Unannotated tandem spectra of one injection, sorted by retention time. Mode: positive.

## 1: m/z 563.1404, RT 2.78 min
Main peaks (over 10%) at m/z 95.0595 100.9916 121.1035 124.1402 133.0840 136.0797 163.0049 189.0912 194.0769 197.0798 273.0737 278.9920 281.0901 319.1323 325.1473 376.1876 416.1379 417.2632 427.1918 448.2963 456.0490 476.2509 482.3156 493.7416 503.2962 504.2507 504.2999 505.3015 506.3443 521.2754 543.2986 545.2845 558.4561 560.0091 561.0598 563.1438.

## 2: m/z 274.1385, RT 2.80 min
Main peaks (over 10%) at m/z 92.0700 105.0331 125.0955 143.1047 145.9638 153.0873 167.0004 179.0347 183.0997 183.1213 186.9545 187.0715 188.9762 211.1344 212.8875 215.0825 227.2632 230.0680 231.0742 233.0661 234.0332 236.1111 239.1205 241.1442 251.9548 259.1188 263.1386 267.0333 272.0814 272.2553 274.1365.

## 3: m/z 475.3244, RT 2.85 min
Main peaks (over 10%) at m/z 96.0732 155.0328 195.0598 206.1302 207.0713 215.0682 221.0424 222.1178 223.0768 225.1026 227.0626 230.1226 238.1125 250.1074 265.1346 283.1461 297.1524 314.1784 321.1231 323.1269 353.2503 383.0549 383.1133 384.1931 385.0752 398.1418 402.1026 415.2863 436.1148 437.3417 457.2019 460.2691 468.5005 473.1794 473.2328 475.3260.

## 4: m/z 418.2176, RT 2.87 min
Main peaks (over 10%) at m/z 128.0736 139.0958 157.0963 160.1304 168.0688 173.0597 181.0488 195.1348 198.1292 205.1007 213.0882 223.0560 225.0429 243.1257 259.0839 263.1777 305.1539 312.0303 317.1307 317.1875 317.9038 354.1711 356.2339 367.1986 379.0846 387.1439 388.1273 396.0954 399.1431 400.2181 402.1146 402.4739 405.1934 415.4120 415.5013 418.2158.

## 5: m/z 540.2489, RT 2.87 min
Main peaks (over 10%) at m/z 139.8361 149.8290 163.1118 181.0485 194.0882 219.1022 220.0984 225.2400 237.1124 241.0759 251.0178 257.1336 262.1102 272.1113 281.1438 287.1276 297.1281 299.1555 301.1035 307.1253 313.1457 314.1434 321.2230 325.0963 325.1262 331.1530 332.1526 343.0992 351.1663 387.1439 437.1337 448.0357 455.0725 511.0129 537.3300 538.2278.

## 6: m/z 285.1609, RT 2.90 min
Main peaks (over 10%) at m/z 107.1177 112.9900 121.0598 123.0474 127.1091 127.1231 133.1015 144.0778 166.0930 167.0751 180.0749 183.0945 199.1247 204.0269 207.0912 212.9806 221.1185 221.1459 224.0140 225.1147 228.1193 239.0161 245.1250 246.0450 247.0230 247.1106 254.1393 255.0538 265.1377 265.1604 266.1497 271.0715 278.0092 283.1562 283.2097 285.1590.

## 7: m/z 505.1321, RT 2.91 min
Main peaks (over 10%) at m/z 209.1568 505.1304.
Other peaks (up to 10%) at m/z 102.0423 109.0271 133.1014 134.1044 155.1194 165.0951 167.0853 177.1598 181.0518 191.1422 221.1369 232.0343 265.1408 272.1274 296.0996 311.1272 319.0898 320.2070 337.1265 344.1234 347.0164 356.2261 364.4234 365.2103 377.1300 403.2804 407.1221 440.7690 442.8145 443.1664 463.1355 486.1344 488.2736 489.1623.

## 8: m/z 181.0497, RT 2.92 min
Main peaks (over 10%) at m/z 95.0847 123.0539 124.0760 125.0599 151.0713 158.8521 159.9727 165.0925 181.0499.
Other peaks (up to 10%) at m/z 77.9060 97.9686 120.1004.

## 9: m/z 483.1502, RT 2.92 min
Main peaks (over 10%) at m/z 110.0331 121.0291 123.0407 135.1018 137.0577 140.0398 144.0754 151.0362 152.0391 159.0754 169.0461 181.0465 189.0529 201.0670 205.0371 231.0609 232.0616 243.0448 249.1096 284.0810 297.0215 324.6559 325.0977 333.1663 343.0999 345.0950 377.4393 388.1073 405.1409 418.2436 427.3030 443.1664 447.1342 480.1987 481.2208 481.2630.

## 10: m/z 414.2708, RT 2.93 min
Main peaks (over 10%) at m/z 167.0930 173.0517 177.1239 194.1296 217.0894 221.1340 223.1420 226.0801 233.1208 237.1275 251.0932 272.0946 281.1335 289.0737 314.0335 338.1797 353.1452 354.1595 355.1339 367.1334 371.1481 394.2716 396.3010 397.2563 398.2521 399.2580 401.1610 403.1445 412.1876 414.2684.
Other peaks (up to 10%) at m/z 94.0725 219.0967 353.3061 362.2271 374.1562 400.2607.

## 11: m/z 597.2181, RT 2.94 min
Main peaks (over 10%) at m/z 120.0830 127.0413 171.0807 173.1014 181.0535 195.0651 201.0445 203.1749 204.0779 205.0457 221.0807 221.1221 245.0906 249.1142 250.1103 263.0871 267.0301 267.1164 306.0686 307.1453 310.0820 337.1030 341.1836 349.1624 411.1757 415.1381 417.1528 428.1879 435.1575 446.0533 453.1467 487.0870 507.1060 550.2656 561.1777 594.3683.

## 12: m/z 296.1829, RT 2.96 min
Main peaks (over 10%) at m/z 79.9425 97.0372 102.0664 115.9559 124.0848 133.0854 137.1311 145.0647 146.0913 155.0981 160.1320 161.1345 163.1142 167.0750 167.0930 168.1004 175.0733 175.1011 176.0793 177.1112 185.1386 199.1252 208.0058 212.0782 221.1366 230.1404 235.1070 236.1142 243.1572 246.1888 253.1567 257.2503 279.1302 280.1334 281.1669 294.2480.

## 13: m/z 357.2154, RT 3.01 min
Main peaks (over 10%) at m/z 143.0932 202.1074 216.1241 250.1523 357.2124.
Other peaks (up to 10%) at m/z 102.0925 115.0405 122.1483 137.0565 141.0931 145.0564 159.0629 203.1054 209.0777 223.0769 251.1532 267.0237 291.1889 297.2514 298.1648 302.2127 308.2800 318.2088 320.6666 321.9686 323.1445 327.1241 327.6714 328.1075 329.1826 338.1980 338.6813 349.1896 354.3094 355.1952 355.2800.

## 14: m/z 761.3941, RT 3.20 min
Main peaks (over 10%) at m/z 137.0636 143.1144 175.0313 176.0438 199.0630 219.0615 232.9326 248.0720 255.0539 285.1488 298.1649 317.1802 348.1593 352.1850 354.1784 369.2683 392.9883 393.1816 401.1852 402.0786 423.1216 461.0908 473.1468 485.0340 501.2079 524.7667 569.2259 575.3101 590.8217 592.1721 603.2065 671.8669 727.2346 759.1499 759.2157 761.3939.

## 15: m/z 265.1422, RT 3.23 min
Main peaks (over 10%) at m/z 95.0751 119.0885 121.0554 137.0915 144.9966 155.1120 162.0561 169.1031 193.0829 207.0912 220.0847 220.1674 221.0335 227.0325 249.1451 257.1079 263.1291 265.1393.
Other peaks (up to 10%) at m/z 255.1428.

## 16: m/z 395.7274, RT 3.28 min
Main peaks (over 10%) at m/z 121.1013 133.0868 136.0774 144.0753 166.0912 186.1499 188.1010 199.1274 205.7616 210.1179 212.0782 221.1369 230.1525 232.1269 239.0959 239.1390 254.1437 263.0774 274.1830 276.1704 287.1887 296.1989 309.1995 335.1926 350.6775 363.1594 363.6678 365.1988 384.2374 385.2405 385.7311 387.0612 393.2452 395.7256.

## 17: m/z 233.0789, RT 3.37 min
Main peaks (over 10%) at m/z 81.0800 93.1018 105.0955 107.1212 116.9962 119.1133 122.8900 127.9316 133.1320 141.8572 143.8698 146.1107 147.1615 149.0946 159.0622 164.1401 167.1552 171.8036 175.1064 175.1954 176.1034 179.0901 179.1615 190.0154 195.0527 206.8394 209.1416 231.1142.

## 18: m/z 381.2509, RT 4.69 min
Main peaks (over 10%) at m/z 112.9879 133.0832 237.1186 240.2238 259.0968 261.0674 281.0705 337.2000 362.2654 379.2281 381.2495.
Other peaks (up to 10%) at m/z 123.0497 257.0671 257.0882 283.1596 324.2477.

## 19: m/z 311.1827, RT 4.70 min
Main peaks (over 10%) at m/z 192.0006 210.0892 232.9267 263.1003 268.9591 311.1806.
Other peaks (up to 10%) at m/z 107.0456 163.0407 183.0892 198.1572 221.0425 222.0348 223.0204 253.0398 266.1564 283.1362 288.0666 291.2028 294.1785 296.0143 309.1237 309.1684 309.1945.

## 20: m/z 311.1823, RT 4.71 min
Main peaks (over 10%) at m/z 131.0070 132.9940 143.1124 147.1255 169.0544 173.1255 189.0262 191.0206 203.1075 207.0317 212.9754 221.0252 221.1495 239.0444 257.1183 293.2140 294.2167 309.1691 309.2011 311.1823.
Other peaks (up to 10%) at m/z 139.1360.

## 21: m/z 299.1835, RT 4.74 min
Main peaks (over 10%) at m/z 96.0890 112.9882 139.1172 177.0041 179.0594 181.0890 208.1040 209.1187 220.0854 221.0637 240.2308 240.9961 241.2150 249.9727 251.1698 257.2410 259.0109 279.2258 281.2480 299.1829.
Other peaks (up to 10%) at m/z 225.7576.

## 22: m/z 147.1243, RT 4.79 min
Main peaks (over 10%) at m/z 91.0533 102.0847 104.0099 105.9511 111.1044 112.9711 120.1076 120.9615 125.1089 129.1124 130.0497 131.9607 132.0705 140.9776 142.1212 144.9798 145.0375 145.1063.

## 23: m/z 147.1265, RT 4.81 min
Main peaks (over 10%) at m/z 91.0874 92.9602 98.0987 101.9599 108.0796 111.1046 120.1079 123.9630 128.1073 129.0709 129.1140 131.9603 132.0688 138.1187 142.9597 145.0397.
Other peaks (up to 10%) at m/z 134.1735.

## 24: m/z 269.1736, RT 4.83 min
Main peaks (over 10%) at m/z 107.0889 131.0022 180.0590 193.1162 207.2174 223.1263 223.9337 224.1322 248.1285 267.1545 269.1742.
Other peaks (up to 10%) at m/z 177.0011 196.1118 209.1096 221.0336 232.0952 254.2124.

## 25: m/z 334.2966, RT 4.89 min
Main peaks (over 10%) at m/z 94.0631 130.0860 200.0726 219.0324 223.8060 224.8492 227.2068 241.1411 243.9832 244.9883 245.0164 255.2037 258.2233 261.8432 262.0719 273.1500 275.8339 277.1708 289.1454 292.2365 298.2748 299.2729 308.8959 314.2740 315.3864 316.2802 317.2268 317.2644 317.2929 324.2480 332.1797 332.2771 332.3187.

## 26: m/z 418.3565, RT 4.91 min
Main peaks (over 10%) at m/z 120.0636 122.1530 143.1028 178.1230 192.1112 203.1300 218.1497 227.1349 229.1458 261.1063 264.1476 293.9673 297.2486 310.0513 314.9271 320.1401 322.1301 327.1608 329.6529 339.2170 341.1073 356.2044 356.9974 360.0760 360.2649 365.6525 393.1823 393.6560 395.8188 399.1238 399.2391 403.3093 415.2585 416.1390 416.3408.

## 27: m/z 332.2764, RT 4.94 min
Main peaks (over 10%) at m/z 101.9381 123.1228 132.1027 167.9951 174.0878 178.7798 203.0706 212.1658 237.0455 237.1374 241.0022 245.7773 246.7892 248.1886 255.2484 271.9182 272.2760 273.0121 280.2275 289.1896 290.2533 291.2441 295.2226 296.1930 299.9346 313.9322 330.1845 330.2098 330.3002.

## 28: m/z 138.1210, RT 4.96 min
Main peaks (over 10%) at m/z 95.0248 109.0503 116.1041 118.0702 121.0470 121.0908 131.0002 136.1093.

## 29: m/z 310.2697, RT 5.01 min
Main peaks (over 10%) at m/z 78.8912 107.0870 113.0727 131.0001 147.1230 153.0521 161.0927 167.8145 175.1396 176.1340 191.0204 207.7652 208.7963 219.0678 220.0498 221.0369 235.0854 239.0407 245.2314 249.0482 275.2133 277.2272 280.1407 291.1523 291.1998 293.2032 295.0261 300.0137 305.1161 308.1687.
Other peaks (up to 10%) at m/z 85.9761 291.3153.

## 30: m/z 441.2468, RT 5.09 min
Main peaks (over 10%) at m/z 153.0914 157.0989 183.1432 246.1764 280.1039 293.1726 296.1891 297.0597 302.2685 310.2052 312.0270 313.0790 315.0999 317.7514 321.2339 343.9356 351.2075 353.0074 357.2189 360.1664 379.2243 382.9500 383.0240 384.1944 395.1773 421.2696 425.1959 438.2664 439.2005 439.2417 441.2463.
Other peaks (up to 10%) at m/z 133.0879 227.1257 246.0016 246.1171 406.9139.

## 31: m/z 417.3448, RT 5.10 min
Main peaks (over 10%) at m/z 82.8840 135.0789 149.0214 192.8896 199.1669 200.1544 205.1144 221.1166 232.9116 245.1377 249.1077 297.2449 319.2004 322.6658 325.9702 327.1929 331.9474 345.1731 355.8474 357.0008 361.7279 370.2483 371.1832 384.6655 384.7162 388.2020 393.6951 397.2173 399.1910 401.3474 403.1092 409.9827 414.2692 415.2123 415.2448 417.3434.

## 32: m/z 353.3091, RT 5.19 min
Main peaks (over 10%) at m/z 75.9460 101.0779 112.1119 152.0542 155.0975 171.0526 231.0689 255.1624 289.1861 291.2032 292.9310 293.1763 294.9269 295.1115 296.1791 306.1593 306.9927 309.2423 313.2131 315.1956 316.0866 320.0404 336.1926 337.1968 351.1519 351.2085 351.2789.

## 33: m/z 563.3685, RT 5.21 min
Main peaks (over 10%) at m/z 124.0852 133.0847 168.1163 221.1310 236.9995 243.1541 249.1268 259.1645 287.1693 293.2104 299.0975 314.9308 331.1868 426.3626 436.9139 441.2885 441.4891 443.0670 445.2731 480.2737 502.7785 506.0189 516.1913 555.6066 558.9704 559.8223 560.2870 560.4488 560.8022 561.2770 561.3363.

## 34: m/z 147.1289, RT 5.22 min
Main peaks (over 10%) at m/z 104.9702 105.0395 105.9512 109.0752 111.1056 114.8765 120.1100 121.9697 128.9491 128.9853 129.1129 130.1095 131.9649 132.0683 133.9607 137.9880 138.1164 141.1077 141.1407 142.1212 144.9849 147.1303.
Other peaks (up to 10%) at m/z 103.9532 123.9610 126.8381 129.1548 131.1040.

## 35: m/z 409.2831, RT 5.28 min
Main peaks (over 10%) at m/z 268.2615 409.2841.
Other peaks (up to 10%) at m/z 82.9674 145.0640 159.0707 171.0786 209.1617 225.0791 249.1362 250.8889 265.8776 284.9544 309.1933 332.2415 338.1622 347.1840 349.1447 350.9841 351.2846 352.2902 353.2733 362.2280 364.9830 365.2796 367.2182 373.2875 381.2076 389.2735 389.9806 390.1064 391.2550 391.2943 404.4131 406.7216 407.2435 407.3279.

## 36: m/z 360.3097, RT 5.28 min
Main peaks (over 10%) at m/z 102.0888 127.0690 169.1267 213.9201 224.8522 229.1006 231.1324 232.8936 236.8860 241.2182 241.2740 256.0342 256.1329 267.2617 295.7340 301.1764 302.0716 302.1373 315.6621 317.1064 329.6709 330.2168 330.8608 331.0781 345.2474 357.6895 358.2657 360.3114.
Other peaks (up to 10%) at m/z 278.9063.

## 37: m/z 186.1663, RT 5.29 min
Main peaks (over 10%) at m/z 128.1030 161.1305 170.1532 186.1656.
Other peaks (up to 10%) at m/z 114.0950 156.1377 178.9687.

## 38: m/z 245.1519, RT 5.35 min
Main peaks (over 10%) at m/z 88.9802 129.9930 196.1093 197.1027 222.1420 223.0533 230.9327 243.0907 243.2843 245.1482.

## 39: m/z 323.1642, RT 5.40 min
Main peaks (over 10%) at m/z 105.0722 115.0579 116.0570 133.0651 135.0790 137.1291 147.0820 151.0754 155.0777 158.0734 167.1012 176.0838 177.0888 177.9930 185.0985 188.1379 190.9517 195.9729 207.0774 209.0610 211.0194 220.0262 224.1248 238.1006 266.2016 275.1998 277.0616 281.9525 289.0982 297.1013 297.1321 307.2195 321.0881 321.1487 321.2030 323.1639.

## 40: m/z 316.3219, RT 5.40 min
Main peaks (over 10%) at m/z 132.0043 197.9755 222.1182 278.9962 298.3179 314.3248 316.3199.
Other peaks (up to 10%) at m/z 123.1161 126.9995 149.0577 189.1876 226.9251 236.8218 240.1348 256.2668 264.0312 268.2485 269.2632 279.1790 279.2322 280.1309 282.2733 298.2652 300.2932 310.2056 313.9533 314.1155 314.1790 314.2117 314.7896.

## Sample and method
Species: Homo sapiens
Instrument: maXis
Clinical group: healthy
Material: skin swab
Method: electrospray ionization (positive), C18 reverse phase, maXis Impact
Extract: ethanol-water (1:1)
Project: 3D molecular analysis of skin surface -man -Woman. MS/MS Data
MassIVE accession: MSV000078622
